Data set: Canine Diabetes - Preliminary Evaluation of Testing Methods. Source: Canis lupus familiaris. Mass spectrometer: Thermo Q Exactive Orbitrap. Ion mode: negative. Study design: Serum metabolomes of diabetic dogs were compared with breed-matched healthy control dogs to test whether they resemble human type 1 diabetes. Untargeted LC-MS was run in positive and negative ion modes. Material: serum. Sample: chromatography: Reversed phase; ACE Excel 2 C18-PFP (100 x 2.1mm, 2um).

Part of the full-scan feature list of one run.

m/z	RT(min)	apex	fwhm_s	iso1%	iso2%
584.5964	0.69	3.7e5	2	-	-
528.6361	0.69	3.5e5	2	-	-
412.7181	0.69	3.5e5	2	-	-
814.4848	0.69	3.1e5	2	-	-
594.6259	0.69	2.9e5	2	-	-
820.4229	0.69	2.6e5	2	-	-
536.6665	0.69	2.3e5	2	-	-
530.6331	0.69	2.1e5	2	-	-
818.4228	0.69	2.0e5	2	-	-
822.5122	0.69	1.9e5	2	-	-
603.6154	0.69	1.9e5	2	-	-
594.5827	0.69	1.9e5	2	-	-
670.5574	0.69	1.8e5	1	-	-
744.4960	0.69	1.8e5	2	-	-
830.4561	0.69	1.7e5	2	-	-
526.6838	0.69	1.7e5	2	-	-
613.6438	0.69	1.5e5	2	-	-
828.4562	0.69	1.4e5	2	-	-
671.5572	0.69	1.3e5	1	-	-
602.6138	0.69	1.2e5	1	-	-
573.6363	0.69	1.1e5	2	-	-
646.5948	0.69	1.1e5	1	-	-
607.6307	0.69	1.0e5	1	-	-
424.7444	0.69	9.8e4	1	-	-
486.7403	0.69	9.7e4	2	-	-
347.8207	0.69	9.3e4	2	-	-
592.6300	0.69	7.9e4	2	-	-
164.9094	0.69	5.3e5	3	-	-
172.0227	0.69	5.0e5	2	-	-
288.7687	0.69	4.6e5	3	-	-
236.8450	0.69	4.5e5	2	-	-
420.7498	0.69	4.1e5	2	-	-
478.7083	0.69	4.0e5	2	-	-
480.7063	0.69	3.3e5	2	-	-
360.7938	0.69	3.2e5	2	-	-
476.7118	0.69	2.4e5	2	-	-
408.7243	0.69	2.3e5	2	-	-
538.6653	0.69	2.3e5	2	-	-
364.7881	0.69	2.1e5	2	-	-
507.6476	0.69	1.8e5	2	-	-
604.6546	0.69	1.8e5	2	-	-
606.6524	0.69	1.6e5	2	-	-
120.9280	0.69	1.5e5	2	-	-
637.5621	0.69	1.5e5	1	-	-
482.7042	0.69	1.5e5	2	-	-
662.5702	0.69	1.3e5	2	-	-
654.5841	0.69	9.6e4	2	-	-
602.7025	0.69	9.1e4	1	-	-
302.8349	0.70	4.7e5	2	-	-
304.8323	0.70	4.6e5	2	-	-
234.8481	0.70	4.2e5	2	-	-
596.6236	0.70	4.2e5	2	-	-
191.9949	0.70	4.0e5	2	-	-
356.7569	0.70	1.8e5	2	-	-
430.7788	0.70	1.7e5	2	-	-
488.7374	0.70	1.7e5	2	-	-
306.8297	0.70	1.6e5	2	-	-
414.7152	0.70	1.6e5	2	-	-
199.0336	0.70	1.5e5	1	-	-
246.8737	0.70	1.4e5	2	-	-
490.7342	0.70	1.3e5	2	-	-
513.6606	0.70	1.3e5	2	-	-
428.7813	0.70	1.3e5	2	-	-
612.5989	0.70	1.2e5	1	-	-
524.6427	0.70	9.0e4	2	-	-
161.9939	0.70	2.9e5	2	-	-
148.9042	0.70	2.2e5	1	-	-
422.7473	0.70	2.0e5	2	-	-
244.8766	0.70	2.0e5	2	-	-
238.8421	0.70	1.6e5	2	-	-
146.9063	0.70	1.6e5	1	-	-
226.8867	0.70	1.1e5	1	-	-
163.9909	0.70	9.7e4	1	-	-
207.0509	0.70	5.2e5	1	-	-
85.0290	0.70	3.2e5	1	-	-
156.0280	0.70	2.9e5	1	-	-
578.5630	0.71	6.2e5	3	-	-
334.1257	0.71	4.7e5	1	-	-
566.5816	0.71	4.6e5	1	-	-
574.5677	0.71	3.9e5	3	-	-
812.3932	0.71	3.8e5	2	-	-
680.5021	0.71	3.5e5	1	-	-
616.5525	0.71	3.4e5	1	-	-
462.6455	0.71	3.4e5	2	-	-
520.6052	0.71	3.0e5	2	-	-
591.5672	0.71	2.6e5	1	-	-
814.3895	0.71	2.5e5	1	-	-
649.5251	0.71	2.3e5	1	-	-
800.4119	0.71	2.2e5	2	-	-
647.5294	0.71	2.0e5	1	-	-
734.4654	0.71	1.9e5	1	-	-
636.5200	0.71	1.9e5	1	-	-
634.5252	0.71	1.9e5	1	-	-
582.5551	0.71	1.8e5	1	-	-
522.6006	0.71	1.6e5	2	-	-
456.6536	0.71	1.6e5	2	-	-
464.6420	0.71	1.5e5	2	-	-
694.4790	0.71	1.4e5	1	-	-
626.5368	0.71	1.3e5	1	-	-
655.5169	0.71	1.1e5	1	-	-
798.4143	0.71	6.2e5	3	-	-
620.5459	0.71	6.1e5	1	-	-
678.5049	0.71	5.8e5	1	-	-
518.6058	0.71	5.5e5	1	-	-
448.6675	0.71	5.5e5	1	-	-
622.5426	0.71	5.2e5	1	-	-
810.3916	0.71	5.1e5	2	-	-
676.5083	0.71	4.9e5	1	-	-
460.6482	0.71	4.9e5	2	-	-
498.6382	0.71	4.7e5	1	-	-
556.5972	0.71	4.5e5	3	-	-
100.0037	0.71	4.5e5	1	-	-
402.6892	0.71	4.1e5	2	-	-
458.6512	0.71	4.0e5	2	-	-
516.6095	0.71	3.8e5	1	-	-
228.8134	0.71	3.6e5	3	-	-
103.0033	0.71	3.6e5	1	-	-
390.7087	0.71	3.6e5	1	-	-
808.3991	0.71	3.6e5	1	-	-
790.4281	0.71	3.3e5	1	-	-
140.8726	0.71	3.3e5	2	-	-
190.0385	0.71	3.2e5	1	-	-
340.7368	0.71	3.1e5	3	-	-
674.5105	0.71	3.0e5	1	-	-
650.5266	0.71	2.8e5	1	-	-
148.9438	0.71	2.6e5	2	-	-
657.5129	0.71	2.2e5	1	-	-
398.6946	0.71	2.0e5	1	-	-
404.6863	0.71	1.9e5	2	-	-
692.4828	0.71	1.9e5	1	-	-
589.5693	0.71	1.8e5	1	-	-
271.9768	0.71	1.7e5	1	-	-
738.4625	0.71	1.7e5	1	-	-
450.6648	0.71	1.6e5	1	-	-
572.5722	0.71	1.6e5	2	-	-
510.6200	0.71	1.5e5	1	-	-
204.9055	0.71	1.4e5	1	-	-
342.7332	0.71	5.6e5	3	-	-
164.8362	0.71	5.3e5	1	-	-
400.6921	0.71	4.3e5	1	-	-
332.7508	0.71	4.2e5	3	-	-
274.9890	0.71	3.5e5	1	-	-
612.7259	0.71	3.5e5	1	-	-
269.9797	0.71	3.1e5	1	-	-
272.9917	0.71	2.8e5	1	-	-
622.7437	0.71	2.6e5	1	-	-
346.7276	0.71	2.4e5	2	-	-
230.8109	0.71	9.7e4	2	-	-
552.7688	0.72	5.9e5	1	-	-
355.8412	0.72	5.6e5	1	-	-
344.7305	0.72	5.5e5	3	-	-
554.7654	0.72	5.1e5	1	-	-
415.7974	0.72	4.7e5	1	-	-
610.7279	0.72	4.4e5	1	-	-
148.0615	0.72	4.1e5	2	-	-
670.6843	0.72	3.5e5	1	-	-
359.8356	0.72	3.4e5	1	-	-
176.0098	0.72	3.2e5	2	-	-
413.8002	0.72	3.1e5	1	-	-
417.7940	0.72	2.7e5	1	-	-
79.9565	0.72	2.5e5	1	-	-
446.8799	0.72	2.2e5	1	-	-
614.7230	0.72	2.1e5	1	-	-
382.9561	0.72	1.7e5	1	-	-
357.8384	0.72	6.3e5	1	-	-
168.8575	0.72	6.2e5	2	-	-
376.8959	0.72	6.2e5	1	-	-
322.9320	0.72	5.4e5	1	-	-
332.9470	0.72	4.9e5	1	-	-
328.9654	0.72	4.6e5	1	-	-
330.9486	0.72	4.5e5	1	-	-
380.8899	0.72	4.4e5	1	-	-
264.9726	0.72	3.3e5	1	-	-
301.8767	0.72	3.2e5	1	-	-
231.0633	0.72	3.0e5	1	-	-
313.1132	0.72	2.6e5	1	-	-
273.0040	0.72	2.6e5	1	-	-
289.0208	0.72	2.6e5	1	-	-
170.8549	0.72	2.5e5	1	-	-
170.9939	0.72	2.3e5	1	-	-
250.9930	0.72	2.1e5	1	-	-
307.9126	0.72	1.6e5	1	-	-
330.9659	0.72	1.1e5	1	-	-
444.8831	0.72	1.0e5	1	-	-
304.0705	0.72	6.2e5	2	-	-
157.0141	0.72	6.0e5	2	-	-
283.0006	0.72	5.3e5	2	-	-
214.7102	0.72	5.2e5	2	-	-
338.9633	0.72	3.6e5	1	-	-
211.0788	0.72	3.5e5	1	-	-
146.9935	0.72	3.0e5	1	-	-
220.0364	0.72	2.8e5	1	-	-
185.0028	0.72	1.1e5	1	-	-
105.0190	0.72	1.1e5	2	-	-
130.9986	0.72	5.6e5	1	-	-
216.9417	0.72	5.1e5	1	-	-
71.0129	0.72	5.0e5	1	-	-
341.0156	0.72	4.7e5	1	-	-
343.0137	0.72	3.9e5	1	-	-
233.0241	0.72	3.0e5	2	-	-
357.0601	0.72	2.8e5	2	-	-
196.0144	0.72	2.5e5	2	-	-
340.9604	0.72	2.5e5	1	-	-
122.9854	0.72	2.4e5	1	-	-
234.9990	0.72	2.4e5	1	-	-
254.0438	0.72	2.1e5	2	-	-
214.0361	0.72	1.4e5	1	-	-
285.0542	0.73	6.1e5	1	-	-
142.9985	0.73	4.9e5	2	-	-
141.0193	0.73	4.2e5	2	-	-
182.9503	0.73	4.1e5	2	-	-
146.0589	0.73	4.1e5	3	-	-
127.0036	0.73	3.8e5	2	-	-
393.0807	0.73	3.8e5	1	-	-
132.0301	0.73	3.6e5	2	-	-
99.0084	0.73	3.5e5	1	-	-
157.0086	0.73	3.1e5	1	-	-
186.9884	0.73	2.8e5	1	-	-
275.0535	0.73	2.6e5	2	-	-
174.0167	0.73	2.5e5	2	-	-
291.0329	0.73	1.2e5	1	-	-
135.9931	0.73	7.8e4	1	-	-
219.0145	0.73	5.2e5	2	-	-
237.0251	0.73	4.7e5	2	-	-
204.9996	0.73	3.6e5	1	-	-
205.0352	0.73	3.2e5	2	-	-
184.9475	0.73	1.3e5	1	-	-
187.0375	0.73	5.4e5	3	-	-
183.0068	0.73	5.1e5	3	-	-
239.0415	0.73	5.0e5	2	-	-
128.0354	0.73	3.8e5	4	-	-
147.0660	0.73	2.9e5	2	-	-
111.0085	0.73	2.9e5	1	-	-
219.0442	0.73	1.6e5	3	-	-
216.6920	0.74	5.5e5	2	-	-
207.0149	0.74	4.3e5	2	-	-
79.9565	0.74	3.2e5	2	-	-
231.0096	0.74	2.4e5	3	-	-
365.0900	0.74	4.0e5	2	-	-
410.0992	0.74	4.0e5	2	-	-
140.9862	0.74	3.1e5	4	-	-
150.0229	0.74	2.5e5	1	-	-
162.0405	0.74	2.5e5	1	-	-
258.0405	0.74	1.0e5	1	-	-
167.9973	0.74	4.0e5	3	-	-
381.0850	0.74	3.1e5	2	-	-
100.0163	0.74	3.1e5	3	-	-
160.0380	0.74	2.7e5	2	-	-
447.0983	0.74	1.0e5	1	-	-
267.0356	0.75	5.1e5	3	-	-
240.0331	0.75	4.6e5	2	-	-
547.1692	0.75	4.4e5	2	-	-
554.1586	0.75	3.4e5	1	-	-
305.0543	0.75	2.9e5	2	-	-
261.0370	0.75	2.2e5	2	-	-
130.0509	0.75	1.9e5	1	-	-
382.1039	0.75	1.8e5	1	-	-
397.0795	0.75	8.2e4	1	-	-
205.0520	0.75	4.8e5	3	-	-
403.0820	0.75	3.7e5	1	-	-
152.9957	0.75	3.2e5	3	-	-
352.0935	0.75	2.8e5	2	-	-
457.1015	0.75	2.8e5	2	-	-
166.0277	0.75	2.6e5	1	-	-
250.0937	0.75	2.2e5	1	-	-
84.9507	0.75	2.0e5	2	-	-
409.0801	0.75	1.7e5	2	-	-
447.0314	0.75	1.0e5	1	-	-
119.0542	0.75	8.6e4	2	-	-
275.0217	0.75	5.5e5	2	-	-
156.8953	0.75	4.9e5	3	-	-
242.0793	0.75	3.6e5	2	-	-
313.0416	0.75	2.9e5	2	-	-
94.9804	0.75	2.8e5	2	-	-
125.9906	0.75	1.9e5	2	-	-
136.0073	0.75	1.8e5	1	-	-
350.0773	0.75	1.8e5	1	-	-
405.0795	0.75	1.4e5	1	-	-
351.0737	0.76	6.1e5	2	-	-
168.9812	0.76	2.4e5	2	-	-
321.0442	0.76	1.9e5	1	-	-
185.0034	0.76	1.4e5	1	-	-
449.0297	0.76	8.5e4	1	-	-
251.0407	0.76	4.5e5	4	-	-
294.0696	0.76	4.4e5	2	-	-
242.0515	0.76	4.2e5	2	-	-
177.0024	0.76	3.5e5	2	-	-
379.0681	0.76	2.9e5	2	-	-
247.0253	0.76	2.4e5	2	-	-
303.0022	0.76	2.2e5	2	-	-
249.0420	0.76	2.0e5	2	-	-
144.8695	0.76	1.8e5	3	-	-
274.0248	0.76	1.7e5	1	-	-
511.1299	0.76	1.7e5	1	-	-
354.0940	0.76	1.4e5	2	-	-
258.0851	0.76	1.4e5	1	-	-
256.0598	0.76	3.7e5	2	-	-
503.1434	0.76	2.5e5	1	-	-
321.0628	0.76	2.4e5	2	-	-
206.0016	0.76	2.2e5	2	-	-
171.0412	0.76	2.2e5	2	-	-
157.0271	0.76	1.9e5	1	-	-
146.8667	0.76	1.8e5	3	-	-
176.0056	0.76	1.5e5	1	-	-
170.9960	0.76	1.3e5	2	-	-
182.9973	0.76	1.2e5	2	-	-
205.0836	0.76	8.4e4	2	-	-
204.0041	0.76	5.3e5	2	-	-
293.0700	0.76	3.8e5	3	-	-
309.0638	0.76	3.8e5	2	-	-
187.0188	0.76	2.7e5	2	-	-
114.9841	0.76	2.6e5	1	-	-
299.0701	0.76	2.4e5	2	-	-
252.0659	0.76	2.3e5	2	-	-
288.0527	0.76	2.2e5	1	-	-
203.9832	0.76	1.7e5	1	-	-
225.9864	0.76	1.7e5	2	-	-
275.0919	0.76	1.7e5	2	-	-
263.0207	0.76	1.7e5	1	-	-
339.0735	0.76	1.7e5	1	-	-
335.0233	0.76	1.6e5	1	-	-
265.0737	0.76	1.6e5	1	-	-
343.0897	0.76	1.6e5	2	-	-
167.0125	0.76	1.4e5	3	-	-
161.0264	0.76	1.4e5	1	-	-
308.0673	0.76	1.0e5	1	-	-
140.9664	0.76	9.9e4	1	-	-
188.0248	0.77	6.3e5	1	-	-
297.0734	0.77	6.0e5	2	-	-
235.0626	0.77	4.9e5	2	-	-
307.0472	0.77	3.1e5	2	-	-
256.0129	0.77	2.7e5	2	-	-
254.0141	0.77	2.2e5	2	-	-
279.9556	0.77	1.6e5	2	-	-
234.0662	0.77	1.3e5	1	-	-
335.0424	0.77	1.3e5	1	-	-
263.0577	0.77	1.1e5	1	-	-
419.1783	0.77	9.2e4	1	-	-
166.0343	0.77	5.7e5	2	-	-
244.0269	0.77	1.5e5	2	-	-
89.0091	0.77	1.4e5	1	-	-
280.0311	0.77	1.1e5	1	-	-
74.0241	0.77	1.1e5	2	-	-
337.0589	0.77	8.7e4	1	-	-
221.9971	0.77	6.0e5	2	13	34
216.9539	0.77	3.3e5	2	-	-
166.0177	0.77	2.9e5	2	-	-
172.0729	0.77	1.5e5	2	-	-
175.0850	0.77	1.5e5	2	-	-
218.0781	0.77	1.3e5	2	-	-
306.0519	0.77	8.3e4	1	-	-
117.0362	0.77	8.3e4	1	-	-
290.0058	0.78	4.2e5	2	-	-
292.0029	0.78	2.9e5	2	-	-
307.1148	0.78	2.9e5	2	-	-
204.9053	0.78	1.5e5	2	-	-
81.9778	0.78	1.4e5	4	-	-
85.0289	0.78	1.2e5	2	-	-
283.9677	0.78	1.2e5	2	-	-
346.0912	0.78	1.2e5	2	-	-
350.0899	0.78	1.0e5	1	-	-
258.0229	0.78	1.0e5	1	-	-
281.9526	0.78	9.8e4	2	-	-
174.9417	0.78	8.4e4	1	-	-
251.0214	0.78	8.1e4	1	-	-
221.9505	0.78	7.9e4	1	-	-
348.9897	0.78	7.7e4	1	-	-
136.8772	0.78	3.2e5	3	-	-
286.0660	0.78	2.6e5	2	-	-
116.0464	0.78	2.5e5	2	-	-
245.0428	0.78	2.2e5	6	-	-
250.9467	0.78	1.7e5	1	-	-
143.0462	0.78	1.6e5	6	-	-
311.0733	0.78	1.4e5	2	-	-
140.8723	0.78	1.3e5	1	-	-
342.1037	0.78	1.1e5	1	-	-
349.1836	0.78	1.1e5	1	-	-
357.1152	0.78	1.0e5	1	-	-
252.9436	0.78	9.6e4	1	-	-
333.9787	0.78	8.5e4	1	-	-
148.9437	0.78	5.8e5	6	-	-
377.0853	0.78	4.7e5	2	-	-
264.0835	0.78	3.3e5	2	-	-
154.9188	0.78	2.9e5	7	-	-
172.9105	0.78	2.5e5	1	-	-
333.0592	0.78	2.3e5	2	-	-
293.0495	0.78	2.1e5	1	-	-
193.8156	0.78	1.8e5	2	-	-
184.9468	0.78	1.3e5	3	-	-
116.0353	0.78	1.1e5	4	-	-
310.1255	0.78	1.1e5	2	-	-
206.9022	0.78	1.0e5	1	-	-
76.9584	0.78	8.8e4	1	-	-
258.9235	0.78	8.8e4	2	-	-
190.8960	0.78	8.7e4	2	-	-
302.0012	0.78	8.5e4	2	-	-
158.8468	0.78	8.2e4	2	-	-
332.1080	0.78	7.9e4	1	-	-
288.7780	0.78	7.7e4	1	-	-
335.0570	0.78	7.3e4	4	-	-
